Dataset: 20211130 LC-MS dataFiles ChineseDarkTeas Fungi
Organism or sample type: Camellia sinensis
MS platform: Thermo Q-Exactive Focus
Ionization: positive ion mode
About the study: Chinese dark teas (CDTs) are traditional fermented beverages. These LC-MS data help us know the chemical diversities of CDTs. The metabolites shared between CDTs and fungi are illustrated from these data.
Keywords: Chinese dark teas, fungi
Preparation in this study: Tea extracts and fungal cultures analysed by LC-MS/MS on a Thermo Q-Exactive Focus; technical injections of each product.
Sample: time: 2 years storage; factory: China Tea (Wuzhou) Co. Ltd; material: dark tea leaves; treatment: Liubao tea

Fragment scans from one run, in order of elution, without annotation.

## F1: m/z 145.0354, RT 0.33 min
strong (>30%): 122.0195
medium (5-30%): 78.9972 97.0078 99.0035 100.1123
weak (<5%): 60.9869 80.9927 104.0089

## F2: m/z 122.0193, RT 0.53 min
strong (>30%): 122.0194
medium (5-30%): 78.9973 97.0077 99.0032
weak (<5%): 60.9868 80.9930 113.8620

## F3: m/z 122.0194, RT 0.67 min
strong (>30%): 122.0195
medium (5-30%): 78.9972 97.0078 99.0035
weak (<5%): 60.9868 80.9927 104.0087

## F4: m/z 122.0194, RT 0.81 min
strong (>30%): 97.0078 122.0195
medium (5-30%): 78.9972 99.0035
weak (<5%): 60.9869 80.9928 104.0088 120.0237

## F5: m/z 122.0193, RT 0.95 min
strong (>30%): 122.0195
medium (5-30%): 78.9972 97.0078 99.0034
weak (<5%): 60.9868 80.9927 104.0088 120.0237

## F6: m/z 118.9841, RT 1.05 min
strong (>30%): 68.9524
weak (<5%): 101.0253

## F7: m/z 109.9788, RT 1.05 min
strong (>30%): 68.9523 87.0042 105.0034
medium (5-30%): 68.9824 77.9989 82.0140 86.9930 96.0093 100.0245
weak (<5%): 90.9478

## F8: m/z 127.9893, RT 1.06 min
strong (>30%): 68.9523 86.9929 100.0245 105.0035
medium (5-30%): 68.9824 82.0139 118.0351 123.0140
weak (<5%): 77.9574 86.9626 95.9683 110.0088

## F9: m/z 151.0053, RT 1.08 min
strong (>30%): 86.9929 100.0245 105.0035 128.0194
medium (5-30%): 68.9524 68.9824 82.0139 110.0089 118.0350 123.0139 146.0300

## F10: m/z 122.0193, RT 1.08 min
strong (>30%): 122.0195
medium (5-30%): 78.9972 97.0078 99.0035
weak (<5%): 60.9869 80.9928 104.0086

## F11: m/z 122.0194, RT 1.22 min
strong (>30%): 97.0078 122.0194
medium (5-30%): 78.9972 99.0034
weak (<5%): 60.9869 80.9926 104.0086 120.0237

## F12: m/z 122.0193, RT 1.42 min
strong (>30%): 122.0195
medium (5-30%): 60.9869 78.9973 97.0078 99.0032
weak (<5%): 55.0282 80.9929 102.9440 104.0090
